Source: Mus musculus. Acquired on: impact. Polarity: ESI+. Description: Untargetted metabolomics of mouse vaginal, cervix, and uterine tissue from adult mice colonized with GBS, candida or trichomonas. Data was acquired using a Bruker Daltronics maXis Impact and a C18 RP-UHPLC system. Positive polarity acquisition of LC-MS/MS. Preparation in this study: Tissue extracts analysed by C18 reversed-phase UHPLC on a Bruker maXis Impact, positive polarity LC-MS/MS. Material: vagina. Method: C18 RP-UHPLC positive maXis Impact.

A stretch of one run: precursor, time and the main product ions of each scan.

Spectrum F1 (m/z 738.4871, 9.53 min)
95.0826 4
109.0982 5
121.0977 4
123.1116 6
146.9785 21
184.0677 44
226.9456 17
239.2282 4
261.2114 5
263.2287 7
265.9528 4
304.2535 6
306.2686 6
359.2545 5
537.5079 12
597.4722 100
598.4769 53
599.4755 9
681.4552 5
683.4830 45
684.4941 7
718.1193 10

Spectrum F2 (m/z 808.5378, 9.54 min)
86.0953 2
124.9974 3
146.9778 8
184.0682 100
185.0708 2
207.9933 2
226.9452 2
385.2618 2
625.5007 4
671.4846 8
672.4978 3
683.4849 2
749.4874 3
806.4509 13
808.5345 19

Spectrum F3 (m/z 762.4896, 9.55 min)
107.0826 4
121.0977 4
131.0808 3
133.0960 3
135.1136 4
164.0047 8
184.0682 100
185.0706 8
216.9181 3
226.9438 5
237.2140 6
311.2482 6
354.2722 5
385.2621 3
619.4531 5
621.4722 83
622.4743 41
623.4780 9
717.4260 3
760.4683 5
760.5624 3
762.4871 3

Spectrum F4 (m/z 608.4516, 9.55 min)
104.1040 33
105.1073 3
124.9954 4
129.9824 3
158.9593 3
184.0682 100
185.0711 5
200.9461 12
226.9442 7
258.1043 5
265.9539 5
282.2708 3
299.2988 7
309.3150 5
310.3041 9
327.3285 6
565.5484 6
566.5598 3
590.4323 5
608.4490 44

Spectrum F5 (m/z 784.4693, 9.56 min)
120.9630 9
146.9779 7
164.0042 15
184.0682 100
185.0705 7
598.5313 3
621.4693 7
622.4731 4
643.4500 25
644.4570 12
645.4551 3
723.4729 5
723.5320 4
741.4296 15
742.4325 7
780.8307 5
781.1651 8
781.4975 8
781.8320 7
782.4478 7
782.5334 6
784.4716 22

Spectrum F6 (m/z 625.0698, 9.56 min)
158.9602 2
216.9171 3
226.9455 3
393.9624 4
413.9666 3
455.9790 2
475.9836 2
477.9781 5
539.9899 11
558.0002 4
622.0127 100
623.0146 18
625.0689 10

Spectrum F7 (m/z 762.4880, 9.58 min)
95.0835 3
120.9630 2
121.0968 3
135.1129 2
164.0047 5
184.0675 100
185.0716 8
216.9183 3
226.9463 8
237.2146 5
280.2543 2
311.2528 5
354.2680 2
385.2652 3
597.4753 3
619.4576 3
621.4717 73
622.4754 31
623.4790 8
760.4675 5
760.5658 4

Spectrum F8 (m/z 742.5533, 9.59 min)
86.0941 2
146.9778 7
184.0684 100
185.0732 2
226.9446 3
537.5128 5
598.4730 4
683.4832 13
684.4863 6
740.5471 2
742.5533 12

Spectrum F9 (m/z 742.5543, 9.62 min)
86.0952 3
146.9773 7
184.0680 100
226.9449 4
265.9545 3
537.5140 6
538.5089 3
598.4715 5
683.4795 14
684.4839 6
742.5559 14

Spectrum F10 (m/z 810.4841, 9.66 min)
120.9625 4
146.9771 5
164.0047 13
184.0678 100
185.0712 5
207.9929 4
226.9473 3
625.5052 2
647.4865 7
669.4686 16
670.4716 8
671.4686 3
749.4874 3
767.4405 8
768.4470 5
808.5652 4
810.4832 16

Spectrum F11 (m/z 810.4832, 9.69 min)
120.9628 5
146.9768 4
164.0033 12
184.0683 100
185.0706 8
207.9916 3
226.9453 3
627.5144 3
647.4852 5
648.4858 2
669.4702 19
670.4743 10
671.4749 3
749.4916 2
751.5078 2
767.4407 9
768.4476 4
808.5645 3
810.4811 16

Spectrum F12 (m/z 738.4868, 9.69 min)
119.0808 4
121.0970 4
133.0967 5
146.9775 5
158.9613 7
184.0688 16
226.9436 12
237.2166 6
265.9550 3
311.2496 22
312.2552 4
330.2681 4
361.2595 4
537.5095 5
597.3321 3
597.4730 100
598.4766 37
599.4798 9
683.4756 16
735.4606 3
736.8038 27
738.4769 9

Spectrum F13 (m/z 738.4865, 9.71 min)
81.0674 3
119.0826 4
121.0972 4
135.1135 4
146.9770 4
184.0681 8
203.1730 8
204.1766 3
226.9435 6
237.2144 5
280.2592 3
311.2487 37
312.2501 6
330.2720 5
361.2659 3
537.5134 3
597.4716 100
598.4744 46
599.4756 7
683.4779 8
736.4622 3
736.8027 18

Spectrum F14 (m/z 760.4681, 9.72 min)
120.9615 10
124.9975 4
146.9777 3
158.9599 4
164.0037 38
184.0677 100
185.0707 7
216.9130 4
226.9432 12
311.2487 8
597.4739 18
598.4674 7
619.4545 51
620.4525 25
621.4703 9
622.4684 3
717.4268 24
718.4290 8
719.4393 4
736.7975 3
737.1318 3
760.4661 33

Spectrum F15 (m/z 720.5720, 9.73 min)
124.9948 3
184.0679 100
185.0691 6
226.9458 5
264.2603 11
265.2646 6
385.2611 2
518.4818 2
519.4927 3
540.4539 3
664.4504 3
717.4545 2
720.5642 5

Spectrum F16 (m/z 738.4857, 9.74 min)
95.0819 4
105.0652 3
109.0974 3
119.0807 5
121.0974 6
133.0956 4
146.9769 4
149.1293 3
184.0675 8
203.1735 8
226.9431 4
237.2141 8
269.2160 3
311.2495 36
312.2512 8
330.2674 8
361.2655 4
597.4703 100
598.4755 43
599.4762 9
683.4839 6
736.8012 9

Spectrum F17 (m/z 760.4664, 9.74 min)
120.9623 21
145.9925 4
158.9611 4
164.0028 47
184.0670 100
185.0697 7
216.9162 5
226.9445 11
311.2518 8
352.8809 4
413.1938 4
597.4734 14
598.4767 6
619.3785 4
619.4531 59
620.4576 23
621.4655 14
622.4716 4
717.4221 28
718.4340 16
719.4404 4
760.4684 39

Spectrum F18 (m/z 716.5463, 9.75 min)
184.0670 100
216.9158 3
226.9441 7
252.2632 16
253.2626 4
264.2607 95
265.2623 14
272.2514 3
282.2695 10
378.8085 3
506.4790 10
507.4766 3
518.4788 24
519.4865 12
520.4843 6
536.4881 12
537.4911 8
692.7751 4
693.0960 3
698.5339 8
699.5357 5
713.4171 3

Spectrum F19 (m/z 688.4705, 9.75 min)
95.0824 6
121.0981 4
145.0966 9
184.0684 62
216.9184 8
226.9471 10
237.2136 8
280.2508 9
495.3198 5
547.4575 100
548.4587 50
549.4658 11
644.4023 5

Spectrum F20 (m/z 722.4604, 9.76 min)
184.0673 100
185.0707 5
226.9457 8
540.4587 3
664.4500 4
720.5692 9
722.4570 12

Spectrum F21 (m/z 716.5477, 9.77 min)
121.0968 2
184.0672 100
216.9149 3
226.9452 10
252.2591 14
253.2669 4
264.2606 53
265.2655 9
272.2537 2
282.2727 8
506.4824 2
507.4877 3
518.4760 14
519.4824 7
520.4915 3
536.4911 9
537.4902 3
572.4610 2
692.7685 4
693.1058 6
693.4474 3
698.5273 4

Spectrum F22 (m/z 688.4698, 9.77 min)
121.0994 5
133.0836 6
145.0979 9
158.9581 6
159.1150 6
184.0681 59
185.0743 8
216.9150 17
218.9145 8
226.9437 12
230.1468 6
237.2155 8
238.2172 5
311.2468 5
352.8881 6
494.3283 6
547.4573 100
548.4592 46
549.4644 10
664.0818 5
686.4285 5

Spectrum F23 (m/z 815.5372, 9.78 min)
86.0933 2
158.9613 4
184.0312 3
184.0674 100
185.0716 7
207.9911 3
216.9163 3
226.9465 6
627.5221 3
670.4767 2
673.4834 3
812.5101 2
815.5391 82

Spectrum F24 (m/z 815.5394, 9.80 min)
184.0673 100
185.0703 10
207.9905 5
226.9427 6
628.5153 3
629.5360 2
673.4999 4
674.5017 3
760.5159 2
812.5030 3
815.5364 91

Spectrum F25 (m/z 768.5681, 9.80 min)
97.0958 7
146.9755 33
158.9586 7
164.0042 8
184.0668 64
194.9984 15
226.9434 100
294.9268 7
341.2942 17
362.9148 10
430.8974 10
563.5269 19
564.5308 9
577.5072 5
624.4913 17
625.4810 10
627.5154 14
628.5182 9
709.4922 60
710.5009 26
711.5015 7
768.5633 60

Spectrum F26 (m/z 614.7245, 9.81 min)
90.9744 6
158.9596 8
218.9122 7
226.9421 12
282.2679 16
283.2712 9
310.3020 9
311.3028 10
566.5526 12
611.4150 7
614.7280 100

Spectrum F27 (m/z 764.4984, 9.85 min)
90.9742 6
121.0964 5
123.1118 4
133.0972 6
146.9766 5
158.9588 5
164.0032 4
184.0674 40
203.1737 12
216.9159 8
226.9442 17
263.2303 8
330.2692 6
337.2649 34
338.2686 10
563.5176 6
623.4858 100
624.4865 63
625.4933 13
627.5151 5
709.4890 13
761.4693 7

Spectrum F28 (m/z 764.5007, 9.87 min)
81.0678 4
95.0838 6
105.0678 3
119.0823 4
121.0978 3
123.1144 3
133.0976 5
161.1244 3
184.0678 17
203.1739 6
226.9454 11
263.2303 7
269.2195 3
330.2679 6
337.2637 33
338.2676 9
361.2645 4
623.3926 3
623.4860 100
624.4891 47
625.4959 12
709.4935 6

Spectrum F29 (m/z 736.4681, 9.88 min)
120.9624 42
145.9915 7
158.9601 17
164.0041 100
184.0683 37
226.9441 52
265.9533 7
311.2493 18
313.2664 13
362.9132 7
431.2062 6
573.4723 57
574.4712 23
595.3984 7
595.4510 81
596.4565 34
597.4697 56
598.4709 22
613.4588 8
693.4299 57
694.4323 25
736.4695 96

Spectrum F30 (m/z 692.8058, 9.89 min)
90.9735 7
119.0799 6
158.9602 12
184.0680 100
185.0692 12
216.9135 16
218.9133 6
226.9443 45
361.2611 7
420.8745 4
548.4586 8
690.4802 4

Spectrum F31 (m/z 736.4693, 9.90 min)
120.9632 42
158.9605 7
164.0032 100
182.0128 6
184.0671 27
226.9441 27
237.2130 5
311.2450 5
313.2624 11
413.1916 8
439.2100 12
573.4707 45
574.4776 23
575.4845 5
595.4529 68
596.4556 24
597.4678 31
598.4744 10
613.4700 6
693.4262 39
694.4341 16
736.4677 64

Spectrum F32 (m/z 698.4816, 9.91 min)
90.9739 6
119.0818 72
120.0864 7
129.0506 8
158.9588 14
184.0670 21
226.9445 28
239.2292 7
252.2625 12
264.2601 100
265.2637 20
282.2691 20
361.2633 6
502.4886 11
519.3510 7
520.4926 25
521.4879 5
653.4180 15
654.4225 4
678.1053 6
678.4355 6
682.5380 11

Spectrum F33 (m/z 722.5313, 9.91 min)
184.0678 69
185.0691 5
226.9462 8
243.9364 1
265.9549 2
597.4597 1
720.4716 3
720.5670 5
722.5346 100

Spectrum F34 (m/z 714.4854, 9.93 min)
81.0695 2
83.0829 2
93.0667 2
95.0826 5
121.0983 3
123.1136 3
135.1126 4
137.1277 3
149.1272 2
184.0684 3
219.2043 3
237.2148 10
245.2177 2
263.2282 5
306.2707 7
311.2490 3
337.2630 4
573.4728 100
574.4745 45
575.4761 9
712.4550 2
712.7913 2

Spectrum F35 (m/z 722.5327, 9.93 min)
158.9552 3
184.0680 45
185.0678 3
216.9175 1
226.9454 5
719.4439 1
719.9735 2
720.4732 1
720.5756 4
722.5342 100

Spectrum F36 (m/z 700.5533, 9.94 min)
90.9725 2
119.0833 6
158.9590 6
184.0686 10
226.9438 23
252.2601 8
264.2608 100
265.2627 23
266.2671 2
282.2693 13
362.9101 3
490.4848 3
502.4840 5
503.4864 2
504.4929 2
520.4926 17
521.4939 6
678.7668 2
682.5470 7
683.5539 3

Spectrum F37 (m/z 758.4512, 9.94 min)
90.9722 4
120.9636 6
158.9591 4
164.0016 6
167.9744 7
184.0680 63
185.0721 3
185.9841 7
216.9109 6
226.9456 25
325.1992 6
337.2632 3
439.2074 5
479.2176 3
504.2406 6
619.4531 9
623.4813 7
717.4189 4
756.1476 20
756.4867 22
756.8198 22
758.4513 100

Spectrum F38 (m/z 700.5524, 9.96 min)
90.9741 6
119.0813 4
158.9597 24
184.0672 32
226.9447 63
252.2615 7
264.2613 100
265.2631 18
282.2744 21
283.2738 5
294.9224 4
362.9147 8
502.4879 4
503.4913 6
504.5046 4
520.4916 21
678.1010 4
682.5466 9
683.5474 8
697.4469 7
697.7796 4
698.4490 7

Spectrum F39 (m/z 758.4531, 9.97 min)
120.9597 4
146.9760 5
158.9608 12
164.0061 7
184.0677 70
185.0695 5
185.9835 4
216.9153 11
226.9440 35
352.8842 5
362.9228 6
430.8918 5
504.2329 6
619.4481 7
623.4904 8
755.5004 4
756.1506 23
756.4895 24
756.8162 11
758.4528 100

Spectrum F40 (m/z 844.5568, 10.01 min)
115.0695 2
117.0858 3
158.9595 3
184.0710 3
186.1171 2
216.9138 4
226.9456 8
265.9560 6
300.8877 2
563.3599 3
758.4570 5
784.4528 3
819.5313 2
844.5589 100

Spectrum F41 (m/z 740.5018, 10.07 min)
81.0702 4
95.0841 4
109.1004 5
120.9642 5
121.0958 4
123.1143 8
164.0041 14
184.0672 7
226.9453 8
263.2311 13
265.9547 5
306.2708 6
337.2644 7
596.4613 5
597.4767 6
599.4169 5
599.4885 100
600.4922 53
601.4938 10
683.4734 7
737.4778 9
738.4758 6

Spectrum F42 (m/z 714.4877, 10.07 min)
90.9741 4
95.0820 5
109.0984 4
158.9596 6
164.9145 7
184.0694 5
226.9454 7
232.9020 7
237.2139 10
263.2312 8
528.4656 10
573.4702 100
574.4756 41
575.4741 11
648.4011 6
652.4509 6
653.4612 4
712.1212 34
712.3942 5
712.4543 35
712.5316 4
712.7902 22

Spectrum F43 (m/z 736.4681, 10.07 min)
120.9627 15
121.0986 6
158.9604 9
164.0023 27
184.0681 12
226.9437 32
263.2308 10
306.2717 8
337.2638 8
385.2629 6
573.4690 14
574.4706 5
595.4554 21
596.4620 8
597.4707 7
599.4885 100
600.4875 20
693.4311 11
694.4393 6
712.1210 9
712.4559 6
736.4644 25

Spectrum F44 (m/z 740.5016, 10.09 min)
81.0683 5
95.0832 4
109.0981 4
121.0963 3
123.1138 5
133.0969 4
164.0039 7
184.0664 3
226.9458 4
245.2207 3
263.2286 10
264.2338 4
265.9545 6
306.2692 6
337.2632 7
596.4526 3
599.3860 3
599.4863 100
600.4896 48
601.4933 8
737.4728 6
738.4871 4

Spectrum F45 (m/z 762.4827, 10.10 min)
120.9628 31
158.9619 9
164.0027 100
184.0676 44
216.9158 18
226.9446 41
265.9561 8
352.8876 9
439.2108 17
599.4911 35
600.4874 15
621.4695 50
622.4682 23
623.4823 38
624.4870 19
625.4805 7
719.4391 37
720.4474 11
759.4549 13
760.5540 9
760.8171 24
762.4850 70

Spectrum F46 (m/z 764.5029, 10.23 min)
120.9622 12
158.9616 5
164.0030 25
184.0676 9
216.9165 7
226.9453 18
239.2311 10
313.2650 5
354.2679 7
599.4919 11
600.4963 6
621.4702 22
622.4733 8
623.4880 100
624.4932 53
625.4955 13
719.4443 9
760.8168 8
761.1570 6
761.4872 11
762.4872 25
764.5002 8

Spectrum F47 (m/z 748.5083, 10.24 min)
95.0822 9
109.0988 6
119.0826 9
161.1292 6
184.0687 92
203.1727 10
216.9172 6
226.9401 7
265.9552 8
269.2179 8
290.2763 8
361.2643 100
362.2701 35
388.2519 16
389.2533 8
607.5010 12
608.5010 9
745.4644 10
746.1458 22
746.4803 36
746.5897 7
746.8107 21

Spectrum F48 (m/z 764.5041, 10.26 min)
95.0825 4
109.0996 3
119.0822 3
120.9622 6
131.0818 3
158.9612 4
159.1131 3
164.0041 18
184.0687 5
226.9439 13
239.2319 7
313.2675 8
354.2690 7
599.4899 6
621.4702 8
622.4731 4
623.4874 100
624.4914 49
625.4918 10
719.4403 6
761.1478 4
762.4786 12

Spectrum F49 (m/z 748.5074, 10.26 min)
91.0528 8
95.0797 6
107.0835 12
119.0827 10
121.0966 9
131.0841 7
175.1457 6
184.0670 66
189.1536 7
203.1742 12
216.9176 10
226.9459 16
269.2195 8
361.2630 100
362.2681 23
388.2511 24
607.4976 15
608.4921 12
746.1493 36
746.4774 34
746.5850 7
746.8088 23

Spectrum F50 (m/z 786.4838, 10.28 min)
120.9624 36
145.9950 14
164.0043 66
184.0677 38
216.9177 7
226.9460 21
265.9522 7
415.2090 11
487.2093 6
623.4860 43
624.4931 15
645.4683 100
646.4745 45
647.4739 17
649.5049 17
663.4713 9
664.4754 5
743.4456 51
744.4423 32
745.4465 7
784.4698 23
786.4854 83

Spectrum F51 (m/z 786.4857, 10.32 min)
120.9629 19
129.9849 5
145.9922 5
164.0037 63
184.0686 12
216.9164 5
226.9473 19
243.9377 6
415.2071 5
488.2156 5
623.4897 31
624.5010 12
645.4664 100
646.4722 53
647.4766 10
649.5034 24
650.5069 6
743.4460 56
744.4478 25
745.4504 7
784.4700 19
786.4843 79

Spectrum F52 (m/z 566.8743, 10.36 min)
90.9738 24
129.9833 8
158.9592 57
164.9178 5
226.9447 100
227.9471 4
282.2763 7
299.2948 4
310.3035 5
362.9157 7

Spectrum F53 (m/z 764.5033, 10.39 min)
93.0662 3
105.0662 4
120.9631 4
158.9599 3
159.1099 3
164.0034 9
216.9180 6
218.9139 5
226.9440 18
239.2332 4
282.2716 3
313.2654 5
354.2695 6
355.2723 4
385.2635 3
599.4842 3
623.4882 100
624.4932 52
625.4953 12
626.4921 3
719.4424 3
762.4793 3

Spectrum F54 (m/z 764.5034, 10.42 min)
93.0683 4
109.0976 5
135.1139 4
158.9566 4
164.0019 10
184.0665 4
216.9147 5
218.9163 4
226.9462 21
239.2285 6
265.9522 4
313.2685 6
352.8874 5
354.2691 5
385.2688 6
599.4985 5
621.4780 5
623.4879 100
624.4902 51
625.4933 14
719.4459 4
762.4848 4

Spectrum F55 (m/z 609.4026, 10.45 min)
90.9753 6
129.9844 19
158.9603 8
184.0679 5
197.9683 6
200.9465 8
216.9172 5
226.9449 7
265.9525 6
310.2979 3
609.3994 100

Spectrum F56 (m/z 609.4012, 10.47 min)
129.9825 6
158.9596 6
216.9149 3
226.9457 3
265.9526 5
607.4573 3
609.3994 100

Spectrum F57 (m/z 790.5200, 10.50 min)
93.0684 3
95.0846 2
105.0662 2
107.0833 3
109.0982 3
121.0961 3
131.0815 2
135.1133 3
184.0683 3
265.2471 4
339.2785 5
354.2682 4
385.2667 3
649.5045 100
650.5071 41
651.5129 12
652.5164 2
744.4548 3
787.4952 3

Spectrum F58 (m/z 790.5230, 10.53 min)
97.0995 3
109.0997 2
117.0662 3
131.0822 4
145.0962 3
157.0967 2
159.1116 3
184.0712 2
201.1614 2
265.2451 7
308.2856 3
339.2787 5
354.2704 3
355.2740 2
385.2690 6
386.2657 3
646.4786 2
649.4377 6
649.5054 100
650.4319 3
650.5101 45
651.5087 10

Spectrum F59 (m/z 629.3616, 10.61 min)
90.9685 4
129.9832 5
158.9610 15
216.9173 4
218.9152 7
226.9441 15
626.4094 2
627.4019 3
627.4365 4
629.3596 100

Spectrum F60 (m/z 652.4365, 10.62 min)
158.9596 18
184.8865 4
216.9164 7
226.9458 29
243.9366 9
439.1936 24
440.1963 7
495.1978 4
495.2538 100
496.2580 31
497.2614 5
498.2630 4
551.3157 67
552.3193 28
553.3181 12
607.3809 46
608.3784 23
652.4302 7

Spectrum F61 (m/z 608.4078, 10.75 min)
90.9725 4
129.9837 16
130.9875 3
158.9597 12
197.9680 7
200.9475 16
226.9462 19
265.9582 34
266.9592 4
336.9199 4
537.3218 3
605.4128 4
608.4092 100

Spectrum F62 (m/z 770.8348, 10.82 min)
90.9763 5
129.9855 3
158.9594 24
184.0661 4
216.9143 4
226.9459 100
227.9473 6
265.9571 16
294.9367 8
362.9179 26
430.9024 9
770.8416 2

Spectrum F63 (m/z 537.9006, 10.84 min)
90.9744 10
129.9847 42
158.9598 12
197.9693 15
200.9486 5
226.9471 15
252.2617 8
264.2636 100
265.2650 27
265.9558 21
282.2737 20
283.2809 5
536.3215 18
